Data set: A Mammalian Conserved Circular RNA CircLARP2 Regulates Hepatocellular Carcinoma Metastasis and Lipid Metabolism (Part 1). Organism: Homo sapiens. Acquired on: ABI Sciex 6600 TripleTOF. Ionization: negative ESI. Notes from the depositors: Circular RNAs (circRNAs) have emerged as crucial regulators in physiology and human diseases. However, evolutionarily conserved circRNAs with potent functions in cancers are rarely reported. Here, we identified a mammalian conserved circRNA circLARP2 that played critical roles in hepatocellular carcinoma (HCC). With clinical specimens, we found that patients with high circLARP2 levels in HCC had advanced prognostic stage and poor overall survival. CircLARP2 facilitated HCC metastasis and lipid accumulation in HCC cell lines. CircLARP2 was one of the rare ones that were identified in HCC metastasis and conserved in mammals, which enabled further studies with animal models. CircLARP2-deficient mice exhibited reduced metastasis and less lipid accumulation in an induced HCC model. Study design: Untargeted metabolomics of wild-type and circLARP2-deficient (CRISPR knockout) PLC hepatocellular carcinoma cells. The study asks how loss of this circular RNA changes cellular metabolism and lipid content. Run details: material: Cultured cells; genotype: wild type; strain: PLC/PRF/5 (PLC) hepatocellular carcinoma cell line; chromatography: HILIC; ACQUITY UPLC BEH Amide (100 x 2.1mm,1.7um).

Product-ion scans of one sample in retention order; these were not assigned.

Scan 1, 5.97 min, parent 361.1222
74.026 51%; 118.048 100%; 119.050 17%; 216.134 17%; 221.057 17%; 301.116 17%

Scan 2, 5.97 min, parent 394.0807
59.018 50%; 118.048 100%; 154.052 50%; 215.052 50%

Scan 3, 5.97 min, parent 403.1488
61.987 50%; 74.027 100%; 89.023 50%; 99.019 50%; 118.046 50%; 139.045 50%; 153.021 50%; 154.062 50%; 156.023 50%; 158.091 100%; 253.089 100%; 253.105 100%; 265.084 50%; 315.129 100%; 359.157 100%; 359.176 100%

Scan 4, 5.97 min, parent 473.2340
59.013 25%; 197.098 25%; 215.108 50%; 215.120 25%; 261.991 25%; 354.163 25%; 359.868 25%; 383.856 25%; 443.230 100%; 444.212 25%; 473.235 75%

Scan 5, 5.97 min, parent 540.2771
198.084 4%; 215.102 4%; 228.062 8%; 258.132 4%; 259.090 4%; 298.146 12%; 315.169 8%; 372.180 4%; 538.566 4%; 540.273 100%

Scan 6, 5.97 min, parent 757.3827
259.095 17%; 497.275 84%; 540.273 67%; 540.299 50%; 541.282 17%; 727.322 17%; 727.371 100%; 728.353 34%; 728.368 17%; 739.334 17%; 739.380 17%

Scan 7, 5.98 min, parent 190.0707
118.034 100%

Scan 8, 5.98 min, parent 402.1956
87.056 14%; 88.042 41%; 110.024 14%; 118.043 14%; 153.024 14%; 156.076 14%; 158.094 68%; 172.111 41%; 173.091 14%; 195.036 14%; 195.054 41%; 216.101 14%; 225.135 27%; 243.145 14%; 253.080 14%; 314.167 14%; 358.178 100%

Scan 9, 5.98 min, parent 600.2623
74.023 18%; 89.026 18%; 118.051 100%; 119.033 18%; 161.046 9%; 179.055 92%; 185.042 9%; 217.116 44%; 218.123 9%; 221.061 26%; 221.074 9%; 263.070 9%; 281.081 9%; 473.954 9%; 496.197 18%; 501.205 9%; 511.910 9%; 556.335 9%; 600.254 9%

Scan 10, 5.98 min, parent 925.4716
217.112 3%; 217.124 3%; 259.081 3%; 881.376 3%; 881.438 14%; 881.472 7%; 881.951 3%; 882.440 3%; 925.465 100%

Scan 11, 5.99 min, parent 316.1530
74.023 33%; 78.965 100%; 128.037 67%; 141.067 33%; 143.117 33%; 153.099 33%; 167.042 33%; 171.001 33%; 187.103 33%; 197.130 67%; 223.111 67%; 236.137 33%

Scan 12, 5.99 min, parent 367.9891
74.024 50%; 118.043 50%; 167.046 100%; 254.143 50%
